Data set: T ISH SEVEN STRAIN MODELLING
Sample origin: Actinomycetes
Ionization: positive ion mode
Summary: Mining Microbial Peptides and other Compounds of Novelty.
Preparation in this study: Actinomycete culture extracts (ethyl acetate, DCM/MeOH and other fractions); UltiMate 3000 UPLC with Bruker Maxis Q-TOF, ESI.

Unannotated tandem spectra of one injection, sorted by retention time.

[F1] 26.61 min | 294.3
73.6	162
83.0	61
87.4	55
95.1	25
158.8	23
183.2	29
196.6	89
196.6	317
196.7	72
201.9	170
202.0	558
202.1	150
214.1	24
221.3	999
229.0	23
251.2	23
285.4	26
294.3	500

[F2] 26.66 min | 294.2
73.6	166
83.0	78
87.4	40
87.4	74
87.4	44
123.9	26
196.5	91
196.6	83
196.6	58
196.6	319
196.7	98
201.9	143
202.0	549
202.1	174
207.9	26
221.3	999
294.3	483
294.3	36

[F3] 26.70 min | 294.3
73.6	154
81.4	27
83.0	58
87.4	70
87.4	36
140.6	29
183.6	27
186.9	27
196.5	97
196.6	334
196.7	91
202.0	569
202.1	150
221.3	999
250.0	24
255.1	25
260.2	25
294.3	473

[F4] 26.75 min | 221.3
58.0	24
69.8	26
73.6	131
83.0	69
87.4	56
137.1	22
140.0	24
183.5	33
196.5	91
196.6	320
196.7	108
202.0	563
221.3	999

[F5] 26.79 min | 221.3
73.6	143
76.3	34
83.0	58
87.4	46
87.4	65
89.9	24
132.0	25
138.8	24
149.2	25
196.5	96
196.6	307
196.7	122
202.0	574
203.8	27
221.3	999

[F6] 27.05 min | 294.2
73.6	173
83.0	51
87.4	36
87.4	46
87.4	31
87.4	37
183.5	35
196.5	38
196.5	99
196.6	62
196.6	324
196.7	60
196.7	116
201.9	161
202.0	560
202.1	145
221.3	999
294.2	493

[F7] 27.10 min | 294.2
73.6	173
83.0	62
87.4	37
87.4	63
93.0	21
128.0	22
182.6	31
183.5	34
196.5	100
196.6	337
196.7	109
200.0	24
202.0	566
221.3	999
232.0	24
264.9	28
273.6	27
294.2	485

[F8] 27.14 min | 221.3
73.6	132
73.6	62
83.0	58
87.4	35
87.4	64
87.4	42
183.4	31
196.5	106
196.6	88
196.6	44
196.6	323
196.7	68
196.7	98
196.7	31
201.9	179
202.0	543
202.1	137
221.3	999

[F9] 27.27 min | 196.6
55.3	503
73.6	188
73.6	380
83.0	191
87.4	229
87.4	95
96.9	83
124.0	80
175.7	78
183.4	83
183.5	106
196.5	85
196.5	311
196.6	204
196.6	130
196.6	999
196.7	136
196.7	310

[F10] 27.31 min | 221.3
73.6	143
83.0	52
87.4	69
102.1	21
126.0	23
176.2	23
183.5	40
196.5	100
196.6	313
196.7	92
202.0	571
221.3	999

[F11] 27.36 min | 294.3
73.6	160
83.0	73
85.9	22
87.4	60
148.1	23
173.1	24
183.5	34
196.5	97
196.6	319
196.7	87
201.9	139
202.0	580
221.3	999
257.7	24
294.3	433
294.4	31

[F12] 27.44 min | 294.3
73.6	37
73.6	47
73.6	147
83.0	53
87.4	69
87.4	31
182.8	31
196.5	106
196.6	74
196.6	336
196.7	43
196.7	106
201.9	161
202.0	582
202.1	144
221.3	999
294.2	44
294.3	367

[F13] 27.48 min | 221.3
73.6	150
83.0	53
87.4	56
175.5	27
196.5	107
196.6	60
196.6	331
196.6	35
196.7	56
196.7	93
196.7	31
201.9	152
202.0	566
202.1	155
216.2	27
221.3	48
221.3	999
221.3	30

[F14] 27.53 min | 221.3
73.6	48
73.6	158
73.6	61
83.0	64
87.4	31
87.4	70
87.4	37
112.2	30
113.2	30
196.5	91
196.6	95
196.6	325
196.7	39
196.7	97
201.9	159
202.0	568
202.1	157
221.3	999

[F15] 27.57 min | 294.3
74.2	27
83.0	59
87.4	53
89.9	25
131.1	22
140.0	21
175.2	22
183.3	29
189.3	27
196.5	82
196.6	336
196.7	89
201.9	151
202.0	579
221.3	999
240.9	27
249.7	29
294.3	455

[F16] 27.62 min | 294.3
73.6	175
83.0	61
87.4	64
87.4	37
179.4	28
196.5	101
196.6	308
196.7	92
201.4	27
202.0	562
221.3	999
235.1	25
294.3	491

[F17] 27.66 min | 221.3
73.6	133
73.6	47
83.0	52
87.4	46
87.4	73
147.7	39
183.5	36
196.5	98
196.6	79
196.6	34
196.6	323
196.7	56
196.7	95
196.7	39
201.9	148
202.0	575
202.1	155
221.3	999

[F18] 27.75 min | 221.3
73.6	108
83.0	62
83.9	23
87.4	36
87.4	75
92.9	23
107.9	23
110.6	26
129.3	27
180.1	22
183.5	38
196.5	110
196.6	330
196.7	117
202.0	562
202.1	152
203.1	24
221.3	999

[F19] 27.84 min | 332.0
83.0	74
87.4	60
89.9	34
154.1	25
183.5	43
196.5	34
196.5	102
196.6	310
196.7	116
202.0	558
202.1	162
221.3	999
223.1	26
294.3	473
297.7	28
300.2	25
312.0	39
332.0	173

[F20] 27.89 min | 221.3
51.0	21
54.0	30
73.6	155
74.9	27
83.0	63
87.4	49
87.4	70
89.9	32
166.0	24
179.1	24
182.9	28
183.4	38
196.5	112
196.6	327
196.7	97
201.9	152
202.0	569
221.3	999

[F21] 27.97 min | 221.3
55.2	26
73.6	160
83.0	64
87.4	59
130.3	27
183.5	35
196.5	111
196.6	305
196.7	98
202.0	566
202.3	29
221.3	999

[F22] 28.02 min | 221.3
73.6	145
77.7	27
83.0	60
87.4	36
87.4	60
182.8	30
196.5	37
196.5	93
196.6	82
196.6	307
196.7	71
196.7	95
196.8	36
201.9	163
202.0	588
202.1	156
221.2	36
221.3	999

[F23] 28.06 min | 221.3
73.6	79
73.6	117
83.0	60
87.4	61
87.4	30
183.5	36
196.5	36
196.5	94
196.6	84
196.6	328
196.7	35
196.7	114
196.8	35
201.9	155
202.0	553
202.1	154
202.2	34
221.3	999

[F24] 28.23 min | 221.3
53.1	21
60.4	27
64.6	26
73.6	164
83.0	51
87.4	59
124.9	22
125.9	25
132.2	21
172.2	23
176.1	27
186.0	24
196.5	90
196.6	298
196.7	99
202.0	549
221.3	999

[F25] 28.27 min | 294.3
73.6	173
83.0	52
87.4	75
87.4	50
196.5	41
196.5	91
196.6	96
196.6	321
196.7	60
196.7	103
201.9	155
202.0	574
202.1	137
221.3	59
221.3	999
221.3	79
294.3	491
294.3	56

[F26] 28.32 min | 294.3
73.6	168
83.0	52
86.1	24
87.4	33
87.4	64
114.0	24
168.5	28
183.5	29
196.5	98
196.6	318
196.7	87
201.9	141
202.0	571
202.1	160
221.3	999
279.1	23
282.4	24
294.3	485

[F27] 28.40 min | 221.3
73.6	151
77.9	25
83.0	55
84.1	29
87.4	49
87.4	66
94.1	27
97.0	23
108.0	27
146.2	27
183.3	32
196.5	96
196.6	336
196.7	101
201.9	169
202.0	559
221.3	999

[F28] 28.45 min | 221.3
51.0	22
53.0	21
65.9	23
69.0	22
72.1	25
73.6	132
83.0	82
87.4	73
87.4	29
151.2	22
156.1	21
196.5	103
196.6	299
196.7	97
202.0	563
203.8	24
205.3	26
221.3	999

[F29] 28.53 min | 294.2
73.6	125
83.0	66
87.4	76
183.5	36
196.5	100
196.6	71
196.6	30
196.6	324
196.7	60
196.7	81
201.6	31
201.9	166
202.0	49
202.0	565
202.1	155
221.3	999
294.2	462
294.3	37

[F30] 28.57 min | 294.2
73.6	49
73.6	136
83.0	69
87.4	63
196.5	100
196.6	73
196.6	47
196.6	323
196.7	52
196.7	101
196.8	37
201.9	144
202.0	559
202.1	155
221.3	999
294.2	81
294.3	449
294.3	72

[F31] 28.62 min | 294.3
73.6	35
73.6	146
83.0	65
87.4	70
183.5	35
196.5	102
196.6	65
196.6	323
196.6	33
196.7	44
196.7	98
201.9	149
202.0	559
202.1	147
221.3	999
294.2	40
294.3	479
294.4	39

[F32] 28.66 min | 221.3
73.6	126
82.0	28
83.0	61
86.1	25
87.4	70
90.0	26
196.5	105
196.6	310
196.7	112
202.0	580
221.3	999

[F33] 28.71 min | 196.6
55.3	479
73.6	145
73.6	143
73.6	377
74.7	74
83.0	176
87.4	243
87.4	130
89.9	85
121.4	77
138.0	73
183.5	99
196.5	94
196.5	277
196.6	251
196.6	999
196.7	191
196.7	285

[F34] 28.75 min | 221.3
64.8	26
73.6	140
83.0	67
87.4	93
129.0	29
183.1	27
183.5	34
196.5	37
196.5	102
196.6	313
196.7	116
202.0	548
216.2	26
221.3	999

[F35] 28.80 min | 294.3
73.6	145
81.3	30
83.0	63
87.4	64
87.4	28
161.2	23
183.5	34
196.5	123
196.6	331
196.7	100
202.0	563
215.3	22
221.3	999
226.2	25
294.3	476

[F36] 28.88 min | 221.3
73.6	138
83.0	51
87.4	44
87.4	47
87.4	35
139.4	31
196.5	53
196.5	99
196.6	73
196.6	311
196.7	36
196.7	56
196.7	96
196.7	43
201.9	141
202.0	569
202.1	167
221.3	999

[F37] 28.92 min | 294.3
73.6	170
83.0	57
87.4	75
89.9	28
106.4	29
115.1	24
124.1	27
183.6	27
196.6	321
196.7	103
201.6	28
201.9	134
202.0	559
221.3	999
249.6	28
294.3	476

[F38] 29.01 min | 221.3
53.2	30
73.6	32
73.6	156
74.2	26
83.0	66
84.1	25
87.4	75
182.8	23
183.1	28
184.0	22
189.2	26
196.5	95
196.6	323
196.7	86
202.0	572
221.3	999

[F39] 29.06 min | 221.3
73.6	40
73.6	103
73.6	97
83.0	54
87.4	38
87.4	64
140.5	29
182.7	28
196.5	107
196.6	74
196.6	314
196.7	50
196.7	111
201.9	150
202.0	533
202.1	141
221.3	999
221.4	48

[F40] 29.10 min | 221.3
55.0	21
61.0	27
73.6	172
83.0	59
87.4	33
87.4	76
143.1	27
183.5	37
196.5	104
196.6	323
196.7	110
202.0	571
221.3	999

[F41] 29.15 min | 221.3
54.1	25
62.4	27
69.0	19
73.6	132
83.0	61
87.4	75
92.9	22
98.6	29
183.4	29
196.5	96
196.6	332
196.7	107
202.0	575
221.3	999

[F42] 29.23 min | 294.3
73.6	138
83.0	49
87.4	67
89.0	23
138.0	24
150.0	22
165.9	24
183.5	32
196.5	97
196.6	315
196.7	97
202.0	577
221.3	999
294.3	458

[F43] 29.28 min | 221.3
54.0	26
63.9	21
73.6	100
83.0	71
87.0	22
87.4	68
103.2	30
147.1	22
183.3	28
196.5	97
196.6	324
196.7	108
201.9	144
202.0	558
221.3	999

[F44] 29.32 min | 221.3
73.6	170
83.0	59
87.4	72
87.4	35
140.2	31
196.5	103
196.6	101
196.6	322
196.7	51
196.7	113
201.9	160
202.0	33
202.0	568
202.1	154
202.2	35
208.2	31
221.3	36
221.3	999

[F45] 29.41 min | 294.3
73.6	170
83.0	62
87.4	40
87.4	66
87.4	31
196.5	111
196.6	87
196.6	332
196.7	69
196.7	107
196.7	45
201.9	148
202.0	565
202.1	155
202.2	30
221.3	999
294.3	477
294.3	40

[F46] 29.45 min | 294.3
73.6	95
73.6	133
83.0	62
87.4	65
87.4	32
183.5	30
196.5	119
196.6	95
196.6	320
196.7	70
196.7	97
201.9	179
202.0	561
202.1	157
202.2	28
221.3	999
294.2	29
294.3	452

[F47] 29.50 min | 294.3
73.5	28
73.6	144
83.0	53
87.4	44
115.4	25
152.9	23
163.0	24
183.5	30
196.5	82
196.6	326
196.7	108
202.0	548
221.2	25
221.3	999
241.5	25
274.2	26
294.3	401

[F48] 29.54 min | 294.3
73.6	145
83.0	60
87.4	63
95.2	27
196.5	92
196.6	83
196.6	54
196.6	324
196.7	37
196.7	92
201.9	151
202.0	548
202.1	158
202.2	28
215.4	28
221.3	999
294.3	463
294.3	51

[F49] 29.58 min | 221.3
73.6	32
73.6	181
83.0	50
87.4	64
183.5	29
196.5	32
196.5	96
196.6	92
196.6	318
196.7	52
196.7	99
201.9	145
202.0	562
202.1	160
202.2	39
212.8	32
221.3	999
221.6	32

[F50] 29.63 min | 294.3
73.6	168
83.0	62
87.4	43
87.4	61
87.4	44
196.5	97
196.6	83
196.6	340
196.7	68
196.7	95
201.9	160
202.0	546
202.1	150
221.3	51
221.3	999
221.4	46
294.3	495
294.3	46

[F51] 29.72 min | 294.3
73.6	124
83.0	49
87.4	32
87.4	63
183.1	36
196.5	34
196.5	107
196.6	68
196.6	316
196.7	65
196.7	104
201.9	162
202.0	554
202.1	149
221.3	999
294.3	54
294.3	446
294.3	74

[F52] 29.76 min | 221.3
54.9	23
73.6	134
83.0	61
87.4	61
88.0	24
148.9	27
183.3	48
196.5	99
196.6	340
196.7	95
201.9	170
202.0	589
210.2	26
221.3	999

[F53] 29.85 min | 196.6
54.6	88
55.3	519
68.4	91
73.6	486
73.6	114
83.0	142
87.4	235
87.4	116
90.7	104
102.4	86
138.4	85
182.9	78
196.5	332
196.6	275
196.6	999
196.7	214
196.7	316
196.7	105

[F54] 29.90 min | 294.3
73.6	37
73.6	155
83.0	71
87.4	58
87.4	41
196.5	49
196.5	104
196.6	89
196.6	322
196.7	77
196.7	104
201.9	150
202.0	562
202.1	150
221.3	999
294.2	36
294.3	45
294.3	471

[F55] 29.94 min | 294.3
73.6	56
73.6	139
74.3	31
80.3	38
83.0	64
87.4	63
140.2	24
196.5	94
196.6	337
196.7	72
202.0	567
202.1	139
221.3	999
247.1	26
275.2	20
294.3	432

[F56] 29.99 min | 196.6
53.2	95
55.3	507
73.6	101
73.6	192
73.6	468
73.6	94
83.0	210
87.4	226
87.4	124
89.8	94
139.9	96
183.5	133
196.5	128
196.5	371
196.6	204
196.6	999
196.7	171
196.7	426

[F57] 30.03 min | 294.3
73.6	35
73.6	153
77.0	23
83.0	56
87.4	78
147.2	22
160.1	25
161.8	24
182.8	28
183.5	34
193.1	25
196.5	106
196.6	322
196.7	98
202.0	563
221.3	999
294.3	461

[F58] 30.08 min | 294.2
81.0	21
83.0	50
87.4	72
91.2	25
137.9	23
139.8	29
152.3	25
183.6	35
196.5	97
196.6	321
196.7	94
202.0	573
221.3	23
221.3	999
260.0	27
294.3	471

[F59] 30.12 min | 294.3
73.6	119
74.8	29
83.0	49
87.4	33
87.4	86
183.5	42
196.5	102
196.6	64
196.6	339
196.7	46
196.7	97
201.9	165
202.0	581
202.1	175
221.3	999
294.2	37
294.3	380
294.3	159

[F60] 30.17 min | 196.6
52.1	60
55.3	457
73.6	409
83.0	154
85.0	64
87.4	242
138.0	68
155.8	71
183.5	142
196.5	290
196.6	999
196.7	300

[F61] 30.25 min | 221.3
57.8	25
73.6	167
80.9	25
83.0	60
87.4	67
108.6	27
146.1	28
172.8	27
183.5	39
196.5	83
196.6	98
196.6	323
196.7	52
196.7	96
201.9	169
202.0	589
202.1	147
221.3	999

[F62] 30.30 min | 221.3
65.6	26
73.6	168
83.0	68
87.4	43
87.4	62
155.0	25
196.5	34
196.5	89
196.6	68
196.6	323
196.7	39
196.7	118
201.9	160
202.0	552
202.1	151
221.3	88
221.3	999
221.4	90

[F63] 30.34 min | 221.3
73.6	153
73.6	34
83.0	61
87.4	31
87.4	65
87.4	37
183.5	41
196.5	102
196.6	67
196.6	322
196.7	58
196.7	124
201.9	154
202.0	563
202.1	167
202.4	35
221.3	48
221.3	999

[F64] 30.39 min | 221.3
73.6	137
83.0	65
84.2	32
87.4	33
87.4	56
87.4	36
183.5	32
196.5	102
196.6	79
196.6	327
196.7	36
196.7	64
196.7	92
196.8	32
201.9	166
202.0	568
202.1	163
221.3	999

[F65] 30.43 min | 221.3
73.6	151
83.0	63
87.4	81
101.9	21
129.1	34
140.5	30
163.9	23
168.0	24
183.5	33
196.5	107
196.6	321
202.0	573
218.9	26
221.3	999

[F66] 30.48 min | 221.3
61.1	20
73.6	94
73.6	55
82.0	20
83.0	68
87.4	64
89.9	26
183.5	47
184.6	31
189.2	25
196.5	91
196.6	311
196.7	89
202.0	551
202.1	162
209.8	23
214.7	29
221.3	999

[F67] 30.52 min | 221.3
73.6	50
73.6	40
73.6	127
83.0	62
87.4	77
87.4	39
133.2	29
196.5	105
196.6	74
196.6	316
196.7	49
196.7	115
201.9	158
202.0	559
202.1	159
202.4	29
221.3	999
221.4	44

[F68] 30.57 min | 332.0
83.0	56
87.4	49
196.5	116
196.6	72
196.6	36
196.6	302
196.7	49
196.7	112
197.9	33
201.9	161
202.0	554
202.1	160
221.3	50
221.3	999
221.4	38
294.2	32
294.3	496
332.0	173

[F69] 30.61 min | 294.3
73.6	177
83.0	63
87.4	62
87.4	46
196.5	102
196.6	89
196.6	38
196.6	319
196.7	63
196.7	102
196.7	39
201.9	145
202.0	543
202.1	155
221.3	43
221.3	46
221.3	999
294.3	488

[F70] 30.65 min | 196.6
55.3	502
73.6	205
73.6	416
73.6	80
83.0	171
87.4	196
91.9	81
124.2	82
177.7	83
183.3	92
196.5	110
196.5	151
196.5	346
196.6	219
196.6	999
196.7	163
196.7	164
196.7	260

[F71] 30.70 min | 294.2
73.6	153
83.0	44
87.4	68
183.5	34
196.5	34
196.5	97
196.6	84
196.6	319
196.7	62
196.7	107
201.9	154
202.0	572
202.1	161
221.3	46
221.3	999
294.2	32
294.3	473
294.3	66

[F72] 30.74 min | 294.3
73.6	163
83.0	53
87.4	73
111.0	29
111.7	26
183.4	31
196.5	104
196.6	322
196.7	86
202.0	563
202.1	141
212.3	26
221.3	999
269.6	32
294.3	463

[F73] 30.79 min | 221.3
54.0	24
64.0	20
73.6	152
83.0	50
87.4	67
106.9	26
115.8	32
122.9	23
183.5	42
196.5	108
196.6	318
196.7	93
201.9	161
202.0	566
215.9	25
221.3	999

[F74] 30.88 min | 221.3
73.6	102
83.0	53
87.4	55
100.5	30
126.0	26
148.2	25
161.8	25
183.5	32
196.5	86
196.6	321
196.7	80
202.0	544
221.3	999
